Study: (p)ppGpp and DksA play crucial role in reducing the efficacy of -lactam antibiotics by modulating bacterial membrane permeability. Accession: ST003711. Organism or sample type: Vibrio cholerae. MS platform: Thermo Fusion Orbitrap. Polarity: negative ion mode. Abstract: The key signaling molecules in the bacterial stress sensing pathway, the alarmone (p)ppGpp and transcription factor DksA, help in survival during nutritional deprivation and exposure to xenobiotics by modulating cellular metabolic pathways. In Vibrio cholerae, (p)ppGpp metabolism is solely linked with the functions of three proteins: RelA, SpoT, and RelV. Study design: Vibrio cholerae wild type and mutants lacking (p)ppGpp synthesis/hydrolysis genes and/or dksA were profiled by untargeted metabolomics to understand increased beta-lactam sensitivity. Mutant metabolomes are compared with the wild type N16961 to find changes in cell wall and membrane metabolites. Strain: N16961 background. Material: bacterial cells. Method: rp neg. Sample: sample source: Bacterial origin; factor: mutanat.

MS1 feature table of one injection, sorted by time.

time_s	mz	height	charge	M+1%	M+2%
700	574.4228	2.4e4	-	-	-
700	367.2314	2.1e4	-	-	-
700	245.0018	1.6e4	-	-	-
700	730.5034	1.6e4	1	39	-
700	591.4134	1.2e4	-	-	-
700	303.0074	9.8e3	-	-	-
700	288.9918	9.5e3	-	-	-
700	230.9863	9.4e3	-	-	-
700	136.8915	8.6e3	-	-	-
700	208.9843	8.1e3	-	-	-
700	563.0151	7.6e3	-	-	-
700	144.0665	7.5e3	-	-	-
700	411.0077	6.7e3	-	-	-
700	577.0312	6.4e3	-	-	-
700	356.9987	6.0e3	-	-	-
700	361.0105	5.9e3	-	-	-
700	186.9823	5.3e3	-	-	-
702	134.8945	2.6e4	-	-	-
702	180.9893	1.9e4	-	-	-
702	692.5031	1.5e4	-	-	-
702	304.9868	1.2e4	-	-	-
702	222.9836	1.2e4	-	-	-
702	174.9987	9.2e3	-	-	-
702	469.1583	9.1e3	-	-	-
702	365.0041	8.4e3	-	-	-
702	344.9792	7.9e3	-	-	-
702	533.0050	7.6e3	-	-	-
702	417.0004	7.3e3	-	-	-
702	265.0107	6.6e3	-	-	-
702	112.9714	6.3e3	-	-	-
704	802.4732	2.1e4	1	52	-
704	294.9823	1.9e4	-	-	-
704	192.9894	1.8e4	-	-	-
704	662.4669	1.6e4	-	-	-
704	313.1758	1.5e4	-	-	-
704	218.9887	1.4e4	-	-	-
704	321.2203	1.2e4	-	-	-
704	272.9806	1.1e4	-	-	-
704	233.0044	8.8e3	-	-	-
704	354.9835	8.7e3	-	-	-
704	274.9962	8.2e3	-	-	-
704	331.0023	7.9e3	-	-	-
704	128.9967	7.3e3	-	-	-
704	426.9825	6.9e3	-	-	-
704	257.0055	6.6e3	-	-	-
704	159.0662	6.4e3	-	-	-
704	436.9864	6.3e3	-	-	-
704	236.9957	5.8e3	-	-	-
704	168.9917	5.3e3	-	-	-
705	168.9893	1.9e4	-	-	-
705	159.0074	1.5e4	-	-	-
705	368.9996	1.4e4	-	-	-
705	212.9956	1.4e4	-	-	-
705	268.9858	1.2e4	-	-	-
705	351.0090	1.2e4	-	-	-
705	102.9318	1.1e4	-	-	-
705	287.0326	6.9e3	-	-	-
705	204.9894	6.5e3	-	-	-
705	92.9955	6.3e3	-	-	-
705	298.9962	5.5e3	-	-	-
705	92.0077	4.5e3	-	-	-
707	128.9496	1.6e4	-	-	-
707	254.9899	1.4e4	-	-	-
707	162.9987	1.4e4	-	-	-
707	744.5555	1.3e4	1	49	-
707	336.9935	1.1e4	-	-	-
707	772.4534	1.1e4	-	-	-
707	200.9981	1.0e4	-	-	-
707	118.9924	1.0e4	-	-	-
707	870.4610	9.6e3	-	-	-
707	112.9997	8.2e3	-	-	-
707	619.4349	7.5e3	-	-	-
707	324.9909	6.2e3	-	-	-
707	274.9925	6.1e3	-	-	-
709	782.4959	3.2e4	1	46	-
709	773.4711	3.0e4	1	31	-
709	814.4387	1.4e4	-	-	-
709	835.4413	1.4e4	-	-	-
709	808.4223	1.4e4	-	-	-
709	132.9424	1.2e4	-	-	-
709	761.4592	8.5e3	-	-	-
709	813.4908	8.4e3	-	-	-
709	845.4694	8.2e3	-	-	-
709	391.2258	7.7e3	-	-	-
709	224.9992	6.8e3	-	-	-
711	746.4518	3.1e4	1	44	35
711	849.4454	2.2e4	1	54	-
711	117.9189	1.9e4	-	-	-
711	98.9390	1.9e4	-	-	-
711	129.9362	1.7e4	-	-	-
711	954.4259	1.7e4	1	42	-
711	133.9234	1.3e4	-	-	-
711	797.4381	1.1e4	-	-	-
711	855.4625	1.1e4	-	-	-
711	170.9874	1.1e4	-	-	-
711	892.4553	1.0e4	-	-	-
711	455.1424	8.6e3	-	-	-
712	160.9764	3.3e4	-	-	-
712	113.9261	3.2e4	-	-	-
712	82.9540	1.9e4	-	-	-
712	218.9824	1.5e4	-	-	-
712	948.4087	1.3e4	-	-	-
712	777.5037	1.1e4	-	-	-
712	172.8678	9.8e3	-	-	-
712	322.8871	8.7e3	-	-	-
712	243.8900	8.2e3	-	-	-
712	145.9235	7.8e3	-	-	-
712	917.4331	7.8e3	-	-	-
712	84.9510	7.4e3	-	-	-
712	396.1464	7.1e3	-	-	-
712	777.4457	5.4e3	-	-	-
714	178.9489	3.4e4	-	-	-
714	434.8722	2.7e4	-	-	-
714	873.4911	2.5e4	-	-	-
714	899.5067	1.4e4	1	66	-
714	170.8708	1.3e4	-	-	-
714	167.9316	1.3e4	-	-	-
714	844.4665	1.3e4	-	-	-
714	441.1269	1.1e4	-	-	-
714	201.8893	9.4e3	-	-	-
714	912.4537	9.2e3	-	-	-
714	150.9986	9.0e3	-	-	-
714	260.9023	9.0e3	-	-	-
714	841.4580	7.9e3	-	-	-
714	773.4376	5.5e3	-	-	-
716	294.8854	2.5e4	-	-	-
716	502.8598	2.3e4	-	-	-
716	188.8939	1.9e4	-	-	-
716	114.9339	1.9e4	-	-	-
716	305.9268	1.8e4	-	-	-
716	164.8361	1.7e4	-	-	-
716	362.8727	1.7e4	-	-	-
716	328.8808	1.6e4	-	-	-
716	235.8583	1.2e4	-	-	-
716	330.8776	1.2e4	-	-	-
716	813.4693	1.1e4	-	-	-
716	207.8368	8.9e3	-	-	-
716	212.9792	8.9e3	-	-	-
716	126.8808	7.3e3	-	-	-
716	244.9479	7.2e3	-	-	-
716	418.8947	6.9e3	-	-	-
716	451.8624	6.0e3	-	-	-
716	246.8866	5.4e3	-	-	-
718	138.8708	2.8e4	-	-	-
718	570.8473	2.7e4	-	-	-
718	182.8588	2.3e4	-	-	-
718	159.9793	2.2e4	-	-	-
718	356.9241	2.1e4	-	-	-
718	638.8346	1.7e4	-	-	-
718	308.9072	1.3e4	-	-	-
718	233.8612	1.2e4	-	-	-
718	278.9079	1.1e4	-	-	-
718	365.1406	1.1e4	-	-	-
718	519.8498	1.0e4	-	-	-
718	396.8682	9.0e3	-	-	-
718	270.9061	7.8e3	-	-	-
718	279.8668	7.4e3	-	-	-
718	328.8898	6.3e3	-	-	-
720	389.8919	3.2e4	-	-	-
720	138.8691	3.1e4	-	-	-
720	181.9174	2.6e4	-	-	-
720	182.8609	2.1e4	-	-	-
720	199.8489	2.1e4	-	-	-
720	871.4758	2.0e4	1	47	-
720	430.8603	1.7e4	-	-	-
720	190.8908	1.5e4	-	-	-
720	140.8678	1.5e4	-	-	-
720	302.8994	1.4e4	-	-	-
720	216.9372	1.3e4	-	-	-
720	199.8511	1.2e4	-	-	-
720	486.8819	9.2e3	-	-	-
720	114.9896	9.0e3	-	-	-
720	469.2844	8.9e3	-	-	-
720	286.9700	8.4e3	-	-	-
720	205.8397	8.1e3	-	-	-
720	290.8736	8.0e3	-	-	-
720	560.8183	7.6e3	-	-	-
720	447.8506	7.4e3	-	-	-
720	296.8824	7.2e3	-	-	-
720	388.8367	6.9e3	-	-	-
720	311.8757	6.8e3	-	-	-
720	154.8984	6.7e3	-	-	-
720	332.8765	6.6e3	-	-	-
720	192.8896	6.1e3	-	-	-
720	159.9818	5.9e3	-	-	-
720	281.8638	5.9e3	-	-	-
720	346.8954	5.2e3	-	-	-
720	205.8840	5.1e3	-	-	-
721	156.9296	2.6e4	-	-	-
721	202.9184	1.8e4	-	-	-
721	498.8479	1.6e4	-	-	-
721	110.9428	1.5e4	-	-	-
721	155.0097	1.4e4	-	-	-
721	91.0140	1.3e4	-	-	-
721	144.9039	1.3e4	-	-	-
721	201.8482	1.3e4	-	-	-
721	874.4941	1.2e4	-	-	-
721	268.9072	1.2e4	-	-	-
721	706.8221	1.1e4	-	-	-
721	320.8866	1.0e4	-	-	-
721	163.8973	9.4e3	-	-	-
721	112.9397	9.1e3	-	-	-
721	406.8812	8.8e3	-	-	-
721	373.9142	8.4e3	-	-	-
721	587.8372	8.3e3	-	-	-
721	318.8519	8.1e3	-	-	-
721	319.8896	7.7e3	-	-	-
721	258.8784	7.2e3	-	-	-
721	515.8379	6.9e3	-	-	-
721	136.9322	6.7e3	-	-	-
721	136.8916	5.4e3	-	-	-
721	322.9170	5.3e3	-	-	-
721	426.8486	5.2e3	-	-	-
723	457.8794	2.5e4	-	-	-
723	266.9103	2.0e4	-	-	-
723	243.9563	1.8e4	-	-	-
723	234.9119	1.8e4	-	-	-
723	158.9284	1.7e4	-	-	-
723	334.8977	1.5e4	-	-	-
723	566.8354	1.4e4	-	-	-
723	249.9051	1.4e4	-	-	-
723	593.8541	1.4e4	-	-	-
723	184.8579	1.3e4	-	-	-
723	456.8625	1.2e4	-	-	-
723	338.8940	1.2e4	-	-	-
723	370.8869	1.2e4	-	-	-
723	344.9115	9.7e3	-	-	-
723	453.8675	9.5e3	-	-	-
723	198.9316	9.4e3	-	-	-
723	452.8511	8.4e3	-	-	-
723	464.8556	8.0e3	-	-	-
723	316.8754	6.7e3	-	-	-
723	257.8193	6.7e3	-	-	-
723	661.8415	6.6e3	-	-	-
723	622.8572	6.4e3	-	-	-
723	541.8404	6.2e3	-	-	-
723	441.9017	5.6e3	-	-	-
723	542.8565	5.0e3	-	-	-
723	360.8581	5.0e3	-	-	-
725	200.9196	2.5e4	-	-	-
725	175.9686	2.3e4	-	-	-
725	571.2446	1.7e4	-	-	-
725	243.9471	1.7e4	-	-	-
725	525.8667	1.7e4	-	-	-
725	644.8516	1.6e4	-	-	-
725	148.9496	1.5e4	-	-	-
725	385.8802	1.5e4	-	-	-
725	492.8991	1.3e4	-	-	-
725	146.9008	9.6e3	-	-	-
725	388.8746	8.9e3	-	-	-
725	712.8388	8.8e3	-	-	-
725	336.8947	8.8e3	-	-	-
725	352.9123	8.6e3	-	-	-
725	358.8611	8.3e3	-	-	-
725	256.8815	8.0e3	-	-	-
725	387.1147	7.4e3	-	-	-
725	419.8754	7.0e3	-	-	-
725	614.2737	7.0e3	-	-	-
725	582.8090	6.6e3	-	-	-
725	114.9385	6.6e3	-	-	-
725	532.8430	6.3e3	-	-	-
725	514.8212	5.6e3	-	-	-
727	157.0118	2.1e4	-	-	-
727	402.8853	1.9e4	-	-	-
727	185.9112	1.4e4	-	-	-
727	660.8252	1.2e4	-	-	-
727	384.8633	1.1e4	-	-	-
727	394.8533	1.0e4	-	-	-
727	392.8564	9.5e3	-	-	-
727	246.9366	9.3e3	-	-	-
727	634.8229	7.6e3	-	-	-
727	260.9164	7.5e3	-	-	-
727	474.8692	7.1e3	-	-	-
727	438.8743	7.0e3	-	-	-
727	583.8252	6.2e3	-	-	-
727	239.9876	6.0e3	-	-	-
727	432.8573	5.3e3	-	-	-
727	780.8262	4.9e3	-	-	-
727	728.8127	4.8e3	-	-	-
728	294.9536	3.1e4	-	-	-
728	463.8962	2.9e4	-	-	-
728	531.8838	1.9e4	-	-	-
728	545.2291	1.8e4	-	-	-
728	317.8926	1.7e4	-	-	-
728	276.9240	1.1e4	-	-	-
728	404.8821	1.0e4	-	-	-
728	216.9219	8.5e3	-	-	-
728	313.8808	6.2e3	-	-	-
728	192.9589	5.6e3	-	-	-
728	506.8618	5.3e3	-	-	-
728	387.8768	5.1e3	-	-	-
728	517.1975	4.3e3	-	-	-
728	315.8776	3.9e3	-	-	-
730	576.8641	3.1e4	-	-	-
730	240.9288	1.7e4	-	-	-
730	592.8378	1.5e4	-	-	-
730	504.8647	1.5e4	-	-	-
730	162.9398	1.4e4	-	-	-
730	524.8500	1.3e4	-	-	-
730	311.9438	1.1e4	-	-	-
730	324.8689	1.1e4	-	-	-
730	284.9248	7.3e3	-	-	-
730	588.8261	7.1e3	-	-	-
730	609.8279	6.2e3	-	-	-
730	179.0349	4.5e3	-	-	-
730	172.9412	4.3e3	-	-	-
732	462.8799	2.1e4	-	-	-
732	436.8772	1.9e4	-	-	-
732	174.0020	1.9e4	-	-	-
732	411.8822	1.4e4	-	-	-
732	114.9896	1.0e4	-	-	-
732	326.8658	9.4e3	-	-	-
732	379.9222	9.3e3	-	-	-
732	430.9285	9.3e3	-	-	-
732	281.9248	7.8e3	-	-	-
732	249.9640	7.6e3	-	-	-
732	459.8845	7.4e3	-	-	-
732	296.8905	7.0e3	-	-	-
732	146.9828	6.6e3	-	-	-
732	640.8401	6.5e3	-	-	-
732	325.9066	6.1e3	-	-	-
732	407.8709	5.8e3	-	-	-
732	296.9511	5.7e3	-	-	-
732	339.8835	5.4e3	-	-	-
732	546.8411	4.4e3	-	-	-
734	306.9193	3.4e4	-	-	-
734	394.8920	3.0e4	-	-	-
734	362.9411	2.9e4	-	-	-
734	530.8673	2.2e4	-	-	-
734	400.9095	1.6e4	-	-	-
734	424.9116	1.6e4	-	-	-
734	91.0141	1.6e4	-	-	-
734	412.8991	1.3e4	-	-	-
734	479.8700	1.1e4	-	-	-
734	396.8912	1.1e4	-	-	-
734	560.8866	8.0e3	-	-	-
734	146.9877	6.6e3	-	-	-
734	254.9058	5.8e3	-	-	-
734	548.8740	5.6e3	-	-	-
734	196.9470	5.2e3	-	-	-
734	230.9000	4.4e3	-	-	-
736	582.8811	2.3e4	-	-	-
736	374.9067	1.8e4	-	-	-
736	536.8844	1.1e4	-	-	-
736	572.8521	1.1e4	-	-	-
736	521.8549	8.3e3	-	-	-
736	328.9039	8.0e3	-	-	-
736	520.8386	7.2e3	-	-	-
736	578.8693	6.1e3	-	-	-
736	498.9162	5.5e3	-	-	-
736	447.9187	4.2e3	-	-	-
736	215.9129	3.1e3	-	-	-
737	264.9346	2.3e4	-	-	-
737	323.9094	1.7e4	-	-	-
737	598.8549	1.6e4	-	-	-
737	391.8970	1.2e4	-	-	-
737	547.8574	1.2e4	-	-	-
737	308.9164	1.1e4	-	-	-
737	599.8712	1.0e4	-	-	-
737	615.8451	8.7e3	-	-	-
737	553.8746	7.2e3	-	-	-
737	386.8613	5.7e3	-	-	-
737	145.9496	5.6e3	-	-	-
737	469.8411	4.9e3	-	-	-
737	734.8299	4.5e3	-	-	-
737	130.9790	4.2e3	-	-	-
737	537.8286	4.2e3	-	-	-
737	509.8894	3.8e3	-	-	-
739	452.9230	3.0e4	-	-	-
739	401.9257	2.5e4	-	-	-
739	91.0140	1.5e4	-	-	-
739	468.8970	1.3e4	-	-	-
739	650.8685	1.2e4	-	-	-
739	390.8808	6.2e3	-	-	-
739	444.8913	4.8e3	-	-	-
739	410.8655	4.5e3	-	-	-
739	470.8727	4.3e3	-	-	-
739	522.8357	4.3e3	-	-	-
739	566.9036	4.1e3	-	-	-
739	176.9621	4.0e3	-	-	-
741	332.9221	1.9e4	-	-	-
741	469.9131	1.5e4	-	-	-
741	442.8941	1.1e4	-	-	-
741	588.8980	8.3e3	-	-	-
741	666.8424	7.9e3	-	-	-
741	480.8864	7.2e3	-	-	-
741	458.8685	6.2e3	-	-	-
741	364.8780	4.3e3	-	-	-
741	605.8161	3.8e3	-	-	-
743	154.9741	2.6e4	-	-	-
743	379.9311	1.1e4	-	-	-
743	322.8932	7.9e3	-	-	-
743	510.8816	7.9e3	-	-	-
743	621.8623	5.0e3	-	-	-
743	126.9791	5.0e3	-	-	-
743	475.8585	4.5e3	-	-	-
744	91.0115	1.0e4	-	-	-
744	170.9442	1.0e4	-	-	-
744	527.8719	6.0e3	-	-	-
744	130.9575	6.0e3	-	-	-
